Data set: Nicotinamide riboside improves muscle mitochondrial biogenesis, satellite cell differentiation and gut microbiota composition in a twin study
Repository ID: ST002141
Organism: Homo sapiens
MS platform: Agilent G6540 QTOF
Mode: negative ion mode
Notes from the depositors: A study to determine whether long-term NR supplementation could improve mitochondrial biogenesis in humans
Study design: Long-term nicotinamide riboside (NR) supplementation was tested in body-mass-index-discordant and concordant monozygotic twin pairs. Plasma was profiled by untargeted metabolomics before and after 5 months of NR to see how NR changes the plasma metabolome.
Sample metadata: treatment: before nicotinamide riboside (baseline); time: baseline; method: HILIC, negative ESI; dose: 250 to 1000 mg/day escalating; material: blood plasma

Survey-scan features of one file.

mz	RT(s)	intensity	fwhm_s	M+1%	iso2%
482.999	101	1.1e3	12	-	-
544.998	101	9.9e2	10	-	-
737.002	101	9.5e2	23	-	-
480.994	101	9.4e2	15	-	-
536.998	101	9.3e2	21	-	-
362.995	101	9.1e2	7	-	-
460.997	101	8.1e2	20	-	-
697.006	102	1.1e3	9	-	-
615.001	102	9.5e2	19	-	-
399.002	102	9.1e2	5	-	-
512.997	103	9.3e2	29	-	-
290.988	103	8.3e2	4	-	-
612.999	103	1.0e3	42	-	-
546.998	103	1.0e3	13	-	-
538.994	103	9.1e2	15	-	-
560.995	103	8.7e2	26	-	-
354.993	103	8.4e2	4	-	-
797.000	103	8.2e2	32	-	-
580.992	103	8.0e2	7	-	-
540.995	104	1.1e3	26	-	-
340.997	104	8.7e2	9	-	-
727.006	104	8.3e2	12	-	-
598.998	104	1.1e3	61	-	-
426.988	105	1.2e3	13	-	-
552.996	105	1.0e3	13	-	-
530.998	105	9.7e2	24	-	-
635.000	105	8.3e2	7	-	-
465.005	105	8.3e2	5	-	-
472.995	106	1.0e3	4	-	-
510.997	106	9.9e2	18	-	-
715.007	106	8.9e2	12	-	-
690.998	106	8.0e2	10	-	-
408.991	106	1.2e3	7	-	-
418.987	106	1.2e3	6	-	-
504.999	106	1.2e3	34	-	-
843.001	106	9.3e2	7	-	-
250.994	106	8.0e2	8	-	-
435.001	107	1.0e3	10	-	-
699.002	107	9.7e2	69	-	-
580.326	107	9.5e2	9	-	-
683.003	107	8.8e2	15	-	-
452.994	108	1.1e3	23	-	-
656.997	108	1.0e3	16	-	-
647.001	108	9.1e2	26	-	-
620.992	108	8.8e2	9	-	-
889.004	108	9.7e2	13	-	-
600.995	108	9.3e2	19	-	-
703.004	108	9.2e2	26	-	-
379.000	108	9.1e2	6	-	-
542.994	108	8.9e2	6	-	-
501.001	109	1.0e3	6	-	-
316.988	109	9.7e2	7	-	-
404.999	109	9.3e2	16	-	-
592.999	109	9.3e2	56	-	-
354.990	109	8.4e2	2	-	-
486.992	109	8.3e2	9	-	-
883.006	109	8.1e2	50	-	-
250.991	109	8.4e2	10	-	-
697.003	109	8.3e2	13	-	-
476.997	109	8.1e2	16	-	-
490.999	110	1.1e3	4	-	-
228.037	110	1.0e3	17	-	-
474.994	110	1.0e3	43	-	-
518.993	110	1.0e3	22	-	-
456.995	110	9.9e2	26	-	-
322.994	110	9.7e2	17	-	-
394.992	110	8.6e2	6	-	-
274.991	110	8.6e2	23	-	-
424.992	110	8.5e2	22	-	-
236.979	110	8.0e2	6	-	-
356.995	111	1.3e3	45	-	-
479.000	111	9.3e2	11	-	-
534.992	111	1.0e3	7	-	-
292.988	111	1.0e3	40	-	-
438.994	111	1.0e3	9	-	-
655.004	111	9.9e2	18	-	-
853.004	111	8.2e2	11	-	-
578.996	111	8.2e2	4	-	-
584.999	112	1.1e3	17	-	-
420.997	112	1.1e3	24	-	-
197.068	112	1.0e3	3	-	-
603.003	112	9.0e2	21	-	-
330.998	112	8.6e2	9	-	-
392.997	112	1.0e3	11	-	-
422.997	112	1.0e3	15	-	-
414.993	112	9.1e2	9	-	-
680.999	112	9.1e2	28	-	-
525.000	112	8.6e2	12	-	-
378.993	112	8.3e2	6	-	-
1033.986	112	8.2e2	26	-	-
294.987	113	1.2e3	13	-	-
687.003	113	8.5e2	36	-	-
770.999	113	8.0e2	21	-	-
631.002	114	1.3e3	5	-	-
320.997	114	1.1e3	10	-	-
574.996	114	1.0e3	31	-	-
336.992	114	1.0e3	18	-	-
402.995	114	9.5e2	13	-	-
430.996	114	9.4e2	26	-	-
744.999	114	9.2e2	21	-	-
254.989	114	9.1e2	12	-	-
590.998	114	8.8e2	12	-	-
466.992	114	8.3e2	6	-	-
620.999	114	8.1e2	35	-	-
484.992	114	9.7e2	6	-	-
701.010	114	8.1e2	10	-	-
468.994	115	1.2e3	62	-	-
372.998	115	1.0e3	8	-	-
342.995	115	9.6e2	7	-	-
624.998	115	9.5e2	20	-	-
462.994	115	9.3e2	4	-	-
185.031	115	9.3e2	18	-	-
500.993	115	9.2e2	9	-	-
250.995	115	9.2e2	7	-	-
576.999	115	9.1e2	20	-	-
481.005	115	9.0e2	4	-	-
316.999	115	8.5e2	20	-	-
278.990	115	8.3e2	6	-	-
640.999	115	9.3e2	39	-	-
749.012	115	8.5e2	6	-	-
350.993	116	1.3e3	28	-	-
370.996	116	1.2e3	37	-	-
406.995	116	1.0e3	15	-	-
695.004	116	9.9e2	30	-	-
622.997	116	9.7e2	31	-	-
666.995	116	9.6e2	8	-	-
516.992	116	8.7e2	12	-	-
799.002	116	8.2e2	30	-	-
845.001	116	8.1e2	13	-	-
318.988	117	1.3e3	21	-	-
482.997	117	1.1e3	57	-	-
547.005	117	1.1e3	9	-	-
566.999	117	1.0e3	29	-	-
569.007	117	1.0e3	5	-	-
545.000	117	9.4e2	7	-	-
564.997	117	9.2e2	21	-	-
827.008	117	8.5e2	17	-	-
735.000	117	8.0e2	21	-	-
466.997	117	1.2e3	26	-	-
322.989	117	1.0e3	9	-	-
604.999	117	1.0e3	26	-	-
454.998	117	9.3e2	15	-	-
762.994	117	8.4e2	6	-	-
528.999	118	1.1e3	17	-	-
508.995	118	1.0e3	19	-	-
439.000	118	9.9e2	10	-	-
366.997	118	8.7e2	11	-	-
494.989	118	8.6e2	6	-	-
440.995	119	1.2e3	45	-	-
496.999	119	1.2e3	35	-	-
486.999	119	1.1e3	15	-	-
394.989	119	9.9e2	5	-	-
614.998	119	9.7e2	17	-	-
608.999	119	9.7e2	7	-	-
412.995	119	9.7e2	19	-	-
725.005	119	8.9e2	10	-	-
759.007	119	8.8e2	27	-	-
712.995	119	8.8e2	6	-	-
665.005	119	8.3e2	12	-	-
392.988	119	8.0e2	4	-	-
400.996	119	1.1e3	11	-	-
729.002	119	1.1e3	72	-	-
552.998	119	1.0e3	17	-	-
342.989	119	9.8e2	7	-	-
1009.017	119	8.3e2	12	-	-
851.003	119	8.2e2	7	-	-
716.996	119	8.2e2	10	-	-
444.993	119	8.1e2	4	-	-
719.004	119	8.0e2	11	-	-
537.000	120	1.0e3	8	-	-
476.986	120	1.0e3	6	-	-
606.993	120	9.2e2	10	-	-
389.001	120	9.2e2	4	-	-
765.003	120	8.2e2	10	-	-
919.007	120	8.1e2	44	-	-
386.989	120	1.1e3	15	-	-
582.999	120	1.0e3	32	-	-
346.996	120	9.7e2	21	-	-
524.991	120	9.3e2	4	-	-
714.997	120	9.3e2	23	-	-
338.991	120	9.0e2	7	-	-
340.999	120	8.7e2	12	-	-
336.989	120	8.3e2	6	-	-
634.997	121	1.2e3	71	-	-
792.999	121	9.5e2	9	-	-
626.997	121	9.5e2	34	-	-
662.995	121	9.3e2	16	-	-
579.004	121	9.3e2	22	-	-
362.995	121	9.0e2	8	-	-
364.994	121	8.9e2	22	-	-
462.998	121	8.7e2	9	-	-
653.003	121	8.5e2	10	-	-
410.996	122	1.1e3	11	-	-
578.998	122	1.0e3	8	-	-
715.006	122	9.9e2	11	-	-
685.002	122	9.2e2	15	-	-
775.009	122	8.5e2	9	-	-
650.998	122	8.5e2	11	-	-
1033.998	122	8.4e2	7	-	-
693.005	122	8.2e2	13	-	-
